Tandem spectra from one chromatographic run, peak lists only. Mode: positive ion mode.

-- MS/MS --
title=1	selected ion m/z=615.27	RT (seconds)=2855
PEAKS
239.241: 20
240.237: 5
241.290: 8
340.027: 4
341.106: 5
342.070: 15
503.394: 3
596.775: 10
597.732: 28
598.332: 100

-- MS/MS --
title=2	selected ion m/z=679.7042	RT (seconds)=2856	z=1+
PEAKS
124.999: 2
140.143: 2
184.073: 89
185.076: 18
186.077: 4
340.356: 100
423.320: 5

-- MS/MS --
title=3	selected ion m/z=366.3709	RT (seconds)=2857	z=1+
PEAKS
95.085: 9
97.101: 14
109.101: 8
111.116: 10
114.091: 9
121.101: 6
123.116: 6
128.107: 8
135.116: 10
139.111: 5
142.122: 7
149.132: 8
156.138: 6
163.147: 7
170.153: 5
331.335: 26
349.345: 29
366.373: 100

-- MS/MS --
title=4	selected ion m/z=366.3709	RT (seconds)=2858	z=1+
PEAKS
109.132: 2
111.130: 3
163.195: 2
170.182: 2
212.185: 4
226.271: 4
240.210: 6
254.243: 6
268.251: 7
282.297: 6
296.296: 6
310.333: 5
324.380: 2
331.367: 42
348.344: 4
349.374: 100

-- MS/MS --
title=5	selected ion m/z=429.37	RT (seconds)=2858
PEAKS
149.096: 4
163.111: 14
165.090: 75
175.111: 3
177.091: 6
191.106: 6
201.127: 7
205.122: 9
219.137: 8
233.153: 5
247.169: 3
275.199: 3
289.216: 4
303.231: 4
352.393: 7
401.340: 6
411.360: 4
429.371: 100

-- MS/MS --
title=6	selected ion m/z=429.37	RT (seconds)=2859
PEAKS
149.133: 5
163.136: 19
165.073: 100
175.202: 7
177.124: 5
189.098: 4
191.103: 7
201.209: 9
205.102: 19
219.159: 11
289.205: 4
303.204: 5
317.171: 5
331.257: 4
352.428: 6
373.294: 8
401.356: 22
411.300: 40

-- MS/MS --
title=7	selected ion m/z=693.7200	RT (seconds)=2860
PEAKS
184.066: 89
185.078: 17
186.112: 2
340.385: 19
354.393: 100
569.600: 2
581.382: 3
637.414: 8
658.722: 2
675.574: 7
676.653: 4

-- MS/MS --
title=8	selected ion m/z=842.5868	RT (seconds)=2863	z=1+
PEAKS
184.105: 3
655.740: 9
656.810: 9
657.654: 100
662.441: 2
744.787: 2
787.471: 17
806.718: 7
808.652: 20
824.638: 57

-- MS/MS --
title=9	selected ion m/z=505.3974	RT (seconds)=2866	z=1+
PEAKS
193.230: 40
195.096: 30
223.210: 26
350.275: 26
377.443: 21
393.381: 41
407.894: 21
429.497: 25
445.462: 24
448.539: 43
449.367: 34
459.464: 65
460.430: 42
461.430: 36
469.555: 79
486.930: 94
488.580: 100
497.028: 34

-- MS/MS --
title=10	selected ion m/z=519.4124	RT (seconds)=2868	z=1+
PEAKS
123.090: 3
209.171: 2
223.263: 2
351.348: 2
363.296: 2
377.426: 2
395.333: 2
407.381: 4
418.927: 3
431.374: 3
461.464: 4
463.239: 37
473.474: 4
474.527: 4
477.329: 3
483.526: 7
501.467: 100

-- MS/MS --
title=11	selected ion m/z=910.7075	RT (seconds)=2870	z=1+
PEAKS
95.084: 4
131.070: 3
133.085: 9
184.073: 5
226.053: 2
227.201: 5
255.231: 37
283.018: 100
283.262: 51
284.022: 15
311.293: 32
324.338: 3
379.053: 3
400.965: 3
435.480: 3
628.533: 10
650.518: 12
899.312: 3

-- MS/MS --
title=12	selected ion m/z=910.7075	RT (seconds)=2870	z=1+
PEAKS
255.312: 19
283.112: 63
284.089: 10
311.294: 19
628.743: 9
629.744: 8
649.627: 23
650.625: 100
651.620: 64
652.451: 3
669.760: 3
788.080: 3
852.865: 3
880.472: 17
881.288: 7
893.011: 13
893.902: 26
902.289: 5

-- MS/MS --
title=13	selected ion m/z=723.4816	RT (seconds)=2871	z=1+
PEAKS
108.101: 3
146.981: 10
149.062: 3
176.054: 2
184.073: 80
185.076: 15
186.077: 8
237.130: 3
309.277: 8
321.207: 2
340.316: 3
540.473: 100
569.781: 3
647.387: 3
664.464: 26

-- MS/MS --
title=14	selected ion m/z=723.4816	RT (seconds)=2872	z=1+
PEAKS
184.086: 9
185.142: 2
360.201: 2
363.808: 3
364.432: 3
365.387: 3
538.677: 9
540.458: 6
664.538: 100
665.614: 7
667.684: 3
677.568: 2
704.998: 3
705.645: 15
706.688: 12
714.988: 3

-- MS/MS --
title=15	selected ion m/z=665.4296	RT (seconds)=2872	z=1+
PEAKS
149.059: 13
184.073: 12
191.105: 5
207.137: 7
363.171: 3
419.399: 10
439.205: 3
479.234: 15
495.263: 9
497.240: 28
533.465: 5
535.295: 44
541.480: 3
553.302: 32
591.357: 71
609.364: 14
647.420: 100
665.434: 10

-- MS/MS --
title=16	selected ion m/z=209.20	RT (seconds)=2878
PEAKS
135.124: 2
139.175: 8
149.036: 97
153.198: 4
167.058: 63
181.216: 3
191.053: 100

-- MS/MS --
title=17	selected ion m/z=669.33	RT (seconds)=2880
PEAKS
255.227: 8
295.333: 68
309.330: 15
340.155: 27
417.259: 7
525.431: 8
545.531: 8
582.572: 13
609.670: 7
611.252: 8
613.494: 18
623.714: 7
624.556: 12
633.739: 13
634.634: 10
650.717: 16
651.685: 100
652.379: 79

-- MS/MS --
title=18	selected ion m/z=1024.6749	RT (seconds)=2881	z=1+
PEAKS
95.085: 3
99.043: 2
109.101: 2
111.044: 3
133.085: 3
199.168: 5
227.200: 91
255.231: 19
283.262: 100
309.277: 33
310.282: 2
311.293: 6

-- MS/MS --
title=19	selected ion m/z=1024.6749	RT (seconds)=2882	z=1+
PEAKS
227.182: 39
255.207: 19
283.222: 100
309.304: 42
310.301: 3
311.256: 8
353.419: 2
415.350: 2
520.557: 24
538.407: 7
608.478: 2
682.754: 3
844.799: 7
862.016: 2
862.711: 9
994.650: 33
1006.731: 45
1007.851: 19

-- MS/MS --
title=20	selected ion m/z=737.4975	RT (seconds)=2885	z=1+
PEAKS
138.937: 2
184.073: 35
185.075: 5
193.838: 2
199.169: 6
200.172: 2
227.200: 100
228.203: 38
255.231: 100
256.234: 45
272.969: 2
283.263: 6
309.276: 4
468.869: 2
505.893: 2
527.022: 2
656.458: 2
730.132: 2

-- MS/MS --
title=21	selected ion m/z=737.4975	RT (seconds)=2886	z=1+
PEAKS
184.085: 11
199.231: 3
227.180: 89
228.157: 13
255.223: 100
256.241: 27
283.312: 6
475.366: 2
482.344: 2
551.910: 5
552.604: 18
595.558: 2
596.487: 14
661.441: 4
677.551: 3
679.200: 4
719.599: 11
720.548: 6

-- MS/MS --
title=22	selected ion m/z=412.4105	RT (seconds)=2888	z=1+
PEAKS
123.064: 7
191.176: 3
301.176: 5
338.399: 16
342.364: 4
356.347: 5
377.382: 77
382.386: 4
393.661: 8
394.441: 100
395.381: 56

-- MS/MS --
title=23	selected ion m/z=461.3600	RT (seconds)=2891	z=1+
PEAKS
83.066: 7
85.115: 36
97.122: 2
99.102: 37
141.143: 77
148.992: 5
155.154: 59
289.088: 100
303.164: 64
307.157: 30
321.194: 24
443.508: 4

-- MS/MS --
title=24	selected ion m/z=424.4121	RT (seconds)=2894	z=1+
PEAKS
109.151: 2
270.327: 9
326.313: 3
340.348: 5
365.415: 17
366.363: 9
368.277: 10
369.138: 29
378.467: 3
379.418: 6
382.429: 7
388.422: 5
394.209: 5
396.400: 18
406.470: 100
407.436: 62

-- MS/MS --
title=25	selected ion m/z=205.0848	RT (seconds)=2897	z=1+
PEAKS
123.128: 3
149.064: 100
149.845: 2
163.207: 6

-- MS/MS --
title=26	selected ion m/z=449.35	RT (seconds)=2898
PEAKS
85.112: 33
99.072: 24
100.106: 11
123.135: 9
141.091: 81
142.136: 65
148.998: 13
150.086: 7
151.128: 9
289.115: 32
290.168: 100
291.149: 90
307.294: 7
308.186: 19
309.160: 29
391.436: 17
413.502: 8
431.433: 90

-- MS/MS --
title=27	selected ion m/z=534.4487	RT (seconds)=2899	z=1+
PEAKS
228.179: 4
233.216: 4
280.225: 5
308.332: 4
347.421: 4
447.513: 5
474.522: 5
476.500: 11
479.192: 60
488.307: 8
492.472: 5
498.480: 12
499.446: 7
502.572: 6
506.618: 5
516.459: 100
517.413: 33
526.144: 9

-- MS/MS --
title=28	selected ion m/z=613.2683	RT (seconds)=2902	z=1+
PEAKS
239.239: 36
340.002: 19
594.561: 5
596.197: 100

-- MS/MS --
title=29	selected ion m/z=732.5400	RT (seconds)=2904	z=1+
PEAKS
184.040: 100
185.032: 26
186.036: 11
227.152: 10
255.195: 12
714.655: 3
715.547: 18

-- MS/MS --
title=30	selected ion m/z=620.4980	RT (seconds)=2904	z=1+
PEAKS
104.106: 100
124.999: 4
184.073: 23
620.499: 65

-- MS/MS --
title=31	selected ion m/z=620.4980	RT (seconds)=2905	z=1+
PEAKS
184.154: 10
442.281: 7
543.534: 8
547.533: 5
557.634: 9
560.674: 8
561.656: 6
562.565: 10
564.197: 54
565.340: 10
574.889: 5
575.594: 18
584.583: 5
585.539: 10
588.692: 5
601.633: 14
602.563: 100
603.477: 38

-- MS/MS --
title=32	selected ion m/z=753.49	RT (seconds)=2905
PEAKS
95.085: 3
121.101: 5
124.999: 5
146.981: 89
184.073: 100
185.076: 6
237.221: 4
261.142: 3
309.277: 8
348.246: 3
439.218: 5
492.442: 3
547.469: 11
548.472: 26
569.454: 17
570.455: 33
647.406: 3
694.449: 5

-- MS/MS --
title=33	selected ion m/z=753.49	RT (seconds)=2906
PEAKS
184.072: 6
365.315: 3
379.366: 6
392.319: 2
569.438: 4
570.425: 15
612.556: 6
666.486: 2
693.497: 37
694.485: 100
695.491: 5
697.532: 3
706.464: 4
717.664: 2
718.757: 3
734.706: 3
735.588: 9
736.508: 13

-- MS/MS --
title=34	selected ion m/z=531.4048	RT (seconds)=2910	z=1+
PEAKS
111.122: 10
123.059: 2
125.146: 3
167.179: 4
185.240: 4
273.180: 42
291.203: 33
345.242: 100
363.292: 2
475.340: 4
513.420: 63

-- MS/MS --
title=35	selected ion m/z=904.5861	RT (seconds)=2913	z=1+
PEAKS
227.254: 26
283.314: 21
323.274: 15
536.863: 17
551.440: 14
611.680: 12
616.902: 12
627.807: 12
719.659: 28
763.581: 13
843.591: 13
846.704: 16
853.539: 11
874.935: 12
879.693: 14
884.113: 14
886.786: 100
887.659: 54

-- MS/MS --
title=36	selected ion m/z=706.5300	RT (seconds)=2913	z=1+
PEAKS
124.999: 7
184.073: 100
185.076: 25
186.077: 11

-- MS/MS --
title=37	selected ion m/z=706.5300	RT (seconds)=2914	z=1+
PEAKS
184.091: 100
185.040: 28
186.022: 10
339.952: 4
565.981: 2
688.631: 5
689.685: 3

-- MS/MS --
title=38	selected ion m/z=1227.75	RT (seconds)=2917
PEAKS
520.621: 52
768.831: 21
844.875: 16
862.758: 25
903.895: 10
971.730: 88
988.923: 8
1006.730: 44
1024.739: 35
1065.316: 39
1065.982: 68
1069.036: 10
1069.919: 20
1086.102: 12
1110.694: 21
1119.801: 9
1167.772: 8
1209.872: 100

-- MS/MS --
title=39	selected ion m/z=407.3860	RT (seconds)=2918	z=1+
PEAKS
95.085: 52
97.101: 29
109.101: 88
111.116: 24
113.059: 100
123.080: 32
123.116: 94
127.075: 26
137.096: 40
137.132: 67
141.091: 22
151.111: 28
151.148: 54
155.106: 31
165.127: 20
165.163: 27
179.143: 25
294.247: 30

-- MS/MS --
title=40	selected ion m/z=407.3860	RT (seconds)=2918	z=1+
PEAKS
137.148: 9
151.156: 10
169.147: 10
183.156: 9
197.157: 13
211.182: 15
225.192: 23
239.217: 22
253.235: 21
267.232: 26
281.283: 27
295.306: 24
309.290: 23
323.306: 32
337.349: 18
351.344: 15
371.414: 9
389.388: 100

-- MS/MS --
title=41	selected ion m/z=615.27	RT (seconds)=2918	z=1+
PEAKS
340.124: 2
341.214: 7
342.056: 13
475.505: 3
596.981: 10
598.154: 100
607.312: 3

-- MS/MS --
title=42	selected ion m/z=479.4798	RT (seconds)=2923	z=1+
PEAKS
109.091: 71
111.090: 52
123.090: 65
125.088: 61
137.088: 45
139.067: 35
151.120: 92
153.150: 20
165.136: 51
179.147: 39
191.174: 26
193.165: 81
207.157: 24
233.212: 21
423.261: 14
435.532: 22
443.425: 69
461.452: 100

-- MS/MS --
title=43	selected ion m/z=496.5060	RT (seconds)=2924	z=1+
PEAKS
228.109: 3
283.278: 2
433.501: 3
436.515: 4
439.466: 2
440.300: 11
441.288: 3
451.508: 4
461.426: 4
478.526: 38
479.430: 100
480.031: 4

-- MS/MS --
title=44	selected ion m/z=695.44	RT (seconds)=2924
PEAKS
184.073: 68
185.076: 26
186.077: 18
221.153: 18
237.148: 4
347.175: 4
363.171: 28
419.233: 21
471.192: 15
475.294: 5
509.244: 4
527.253: 40
535.295: 7
583.316: 90
591.358: 12
639.378: 100
647.422: 7
695.440: 38

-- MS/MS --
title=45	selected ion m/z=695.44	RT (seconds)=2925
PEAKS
184.105: 2
419.285: 6
475.295: 6
565.398: 3
583.372: 10
621.539: 5
639.439: 100
647.497: 64
661.428: 2
677.485: 7

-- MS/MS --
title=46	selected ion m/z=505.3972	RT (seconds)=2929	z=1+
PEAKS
137.101: 4
193.199: 3
195.202: 3
266.214: 3
320.315: 3
337.395: 3
361.364: 4
407.419: 5
431.409: 7
445.503: 8
447.541: 16
448.459: 8
449.324: 31
459.429: 6
469.538: 10
477.519: 4
487.449: 100
488.452: 9

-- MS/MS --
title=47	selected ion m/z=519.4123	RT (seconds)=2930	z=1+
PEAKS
123.150: 3
238.231: 3
251.222: 3
265.259: 4
351.286: 3
377.420: 3
393.390: 3
403.477: 3
419.291: 3
446.430: 3
459.442: 6
461.480: 7
463.320: 15
473.421: 6
475.544: 5
483.559: 8
501.500: 100
502.429: 8

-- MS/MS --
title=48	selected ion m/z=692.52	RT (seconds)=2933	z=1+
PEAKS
184.034: 100
185.038: 2
227.189: 12
255.222: 15
674.596: 2

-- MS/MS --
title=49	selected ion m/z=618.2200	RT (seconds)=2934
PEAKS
181.179: 5
279.263: 5
309.287: 11
341.259: 5
350.406: 5
476.650: 6
506.517: 5
557.803: 5
558.579: 9
559.550: 21
560.521: 12
561.467: 9
571.743: 6
581.677: 9
582.740: 10
599.571: 100
600.614: 79
601.461: 15

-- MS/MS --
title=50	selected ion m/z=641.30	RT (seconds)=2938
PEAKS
177.187: 2
328.349: 4
339.340: 3
340.046: 3
353.308: 4
355.416: 5
396.141: 3
453.331: 3
529.424: 5
557.542: 3
567.606: 3
583.560: 4
585.410: 100
596.623: 6
605.779: 6
609.710: 4
623.489: 74
624.370: 46

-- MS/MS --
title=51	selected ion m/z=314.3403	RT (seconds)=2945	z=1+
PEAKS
76.107: 6
182.209: 4
203.240: 2
211.137: 3
251.148: 3
253.182: 4
255.255: 3
256.310: 4
259.298: 3
267.306: 3
269.307: 6
279.113: 4
282.286: 5
283.347: 100
297.275: 72
298.328: 3

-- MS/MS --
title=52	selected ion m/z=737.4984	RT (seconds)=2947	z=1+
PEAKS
184.090: 17
281.278: 8
283.261: 8
309.317: 10
482.510: 19
483.479: 16
552.543: 85
595.490: 10
596.502: 100
625.461: 7
639.638: 8
661.520: 26
677.593: 7
678.656: 23
679.523: 10
681.504: 8
719.605: 19
720.668: 10

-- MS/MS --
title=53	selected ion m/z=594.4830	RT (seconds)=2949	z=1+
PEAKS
104.106: 100
124.999: 11
184.073: 44
594.484: 11

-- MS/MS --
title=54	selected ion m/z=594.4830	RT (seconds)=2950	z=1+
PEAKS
184.056: 9
281.022: 5
291.303: 5
295.186: 7
310.382: 4
517.463: 9
531.624: 6
534.521: 8
535.528: 14
536.589: 11
537.386: 19
538.308: 100
549.524: 69
559.557: 7
575.670: 7
576.625: 83
577.571: 78
585.715: 17

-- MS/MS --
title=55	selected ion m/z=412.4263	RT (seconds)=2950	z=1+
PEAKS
90.055: 5
95.085: 5
109.100: 4
123.117: 3
189.015: 5
296.333: 3
300.325: 10
301.139: 29
310.310: 10
338.343: 6
338.372: 6
351.361: 5
352.364: 4
356.386: 10
366.369: 3
384.417: 5
394.402: 100
412.422: 38

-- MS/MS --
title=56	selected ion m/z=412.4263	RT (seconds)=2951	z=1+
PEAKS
300.272: 3
301.237: 5
338.395: 5
342.386: 4
351.428: 3
352.372: 4
377.404: 15
394.436: 100
395.393: 23

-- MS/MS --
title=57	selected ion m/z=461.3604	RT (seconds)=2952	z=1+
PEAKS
83.081: 4
85.104: 40
99.124: 43
113.138: 6
141.120: 80
149.037: 7
155.109: 72
167.148: 3
289.104: 99
303.092: 100
307.162: 32
321.216: 26
443.510: 7

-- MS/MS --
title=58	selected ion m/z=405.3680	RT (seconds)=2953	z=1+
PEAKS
293.283: 100
294.345: 9
377.420: 2
387.426: 17
388.461: 2

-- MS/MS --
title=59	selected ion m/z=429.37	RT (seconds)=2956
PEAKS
165.113: 6
173.142: 3
201.151: 19
219.166: 2
341.042: 100
342.027: 12
359.030: 12
411.398: 5

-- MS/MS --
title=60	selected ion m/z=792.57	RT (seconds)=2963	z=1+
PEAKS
184.019: 17
605.612: 15
606.644: 20
607.612: 100
608.316: 3
651.580: 8
774.687: 6

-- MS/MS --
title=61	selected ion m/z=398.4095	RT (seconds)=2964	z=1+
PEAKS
170.190: 3
212.238: 2
253.714: 2
268.299: 5
296.329: 7
300.325: 5
326.376: 11
338.374: 7
342.337: 3
343.071: 3
350.376: 2
352.391: 5
354.371: 8
367.353: 2
368.387: 14
370.403: 100
380.387: 54

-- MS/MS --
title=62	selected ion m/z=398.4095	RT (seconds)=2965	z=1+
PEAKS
97.135: 1
104.114: 2
109.102: 1
199.063: 2
240.278: 1
282.313: 2
286.317: 1
299.182: 12
325.326: 1
328.277: 3
342.352: 6
352.363: 2
368.385: 7
370.423: 35
380.409: 45
381.444: 14
398.408: 100

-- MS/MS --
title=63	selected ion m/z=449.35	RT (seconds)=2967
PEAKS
85.107: 22
86.122: 9
99.071: 13
100.111: 10
123.105: 11
141.144: 53
142.157: 39
143.107: 11
149.025: 9
289.245: 20
290.200: 59
291.169: 65
308.209: 17
309.210: 22
391.403: 28
413.404: 11
431.413: 100
433.034: 69

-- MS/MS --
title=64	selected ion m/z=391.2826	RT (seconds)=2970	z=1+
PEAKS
113.099: 32
123.139: 3
149.024: 100
163.191: 2
167.024: 21
261.116: 12
279.092: 88
279.756: 2
335.227: 5
373.307: 21

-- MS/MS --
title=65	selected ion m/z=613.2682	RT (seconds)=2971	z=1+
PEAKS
239.173: 28
269.285: 4
327.304: 31
340.067: 16
556.449: 3
557.361: 8
594.516: 16
596.065: 100
596.769: 2

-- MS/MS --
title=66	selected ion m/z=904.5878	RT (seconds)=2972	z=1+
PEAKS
283.350: 20
294.196: 20
309.320: 13
311.217: 16
583.675: 12
611.644: 38
627.628: 29
644.664: 13
719.717: 13
779.534: 12
806.289: 13
817.759: 15
843.706: 14
868.714: 27
869.735: 18
870.811: 15
886.753: 100
887.719: 88

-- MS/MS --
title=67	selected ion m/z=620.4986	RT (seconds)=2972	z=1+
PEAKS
104.106: 100
124.999: 5
184.073: 25
620.500: 45

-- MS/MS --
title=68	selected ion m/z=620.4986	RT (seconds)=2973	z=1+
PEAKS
184.102: 12
308.183: 52
313.304: 12
419.423: 4
543.632: 4
557.584: 3
560.666: 8
561.626: 9
562.614: 5
563.580: 4
564.406: 17
565.461: 15
584.555: 9
585.626: 6
588.580: 5
601.738: 20
602.613: 100
603.529: 23

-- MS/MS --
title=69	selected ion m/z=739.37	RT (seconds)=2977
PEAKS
184.029: 3
365.423: 4
598.512: 12
603.614: 2
648.478: 4
721.557: 15
722.401: 100

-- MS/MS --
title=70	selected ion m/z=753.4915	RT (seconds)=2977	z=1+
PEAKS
123.117: 2
125.000: 3
146.981: 28
160.060: 2
184.073: 100
185.076: 11
452.282: 2
473.303: 2
547.474: 6
548.471: 6
569.454: 9
570.456: 16
648.426: 5
649.428: 16
650.082: 2
685.927: 2
694.440: 3
696.548: 2

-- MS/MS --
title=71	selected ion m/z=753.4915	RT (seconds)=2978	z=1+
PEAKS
184.041: 23
184.966: 4
379.314: 7
390.284: 4
392.304: 6
393.286: 4
569.437: 10
570.458: 16
612.618: 9
649.579: 5
680.557: 7
693.535: 76
694.508: 100
695.725: 5
706.746: 11
707.507: 40
735.769: 14
736.635: 7

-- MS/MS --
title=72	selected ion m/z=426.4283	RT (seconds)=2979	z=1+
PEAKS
95.085: 3
100.075: 3
104.069: 3
114.091: 8
123.117: 2
127.112: 2
283.325: 2
308.331: 11
324.364: 4
326.376: 4
352.361: 2
366.373: 15
378.409: 10
380.391: 3
384.382: 73
396.418: 100
408.417: 17
426.430: 36

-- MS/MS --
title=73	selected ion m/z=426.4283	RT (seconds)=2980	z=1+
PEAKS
146.168: 3
283.354: 2
340.399: 2
366.392: 27
367.710: 2
370.329: 6
380.458: 5
384.400: 39
391.456: 7
396.453: 39
397.420: 4
408.404: 36
409.382: 100

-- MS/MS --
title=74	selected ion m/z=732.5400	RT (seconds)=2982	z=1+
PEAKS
184.050: 100
185.031: 27
186.020: 13
227.209: 2
714.577: 4
715.567: 8

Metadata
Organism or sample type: Homo sapiens
Instrument: LTQ Orbitrap Velos
This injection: time: 24 h; method: lipidomics, positive mode, HSS T3 column, LTQ Orbitrap Velos; material: primary human microvascular endothelial cells; extract: MPLEx chloroform phase (lipids); treatment: mock infection
Title: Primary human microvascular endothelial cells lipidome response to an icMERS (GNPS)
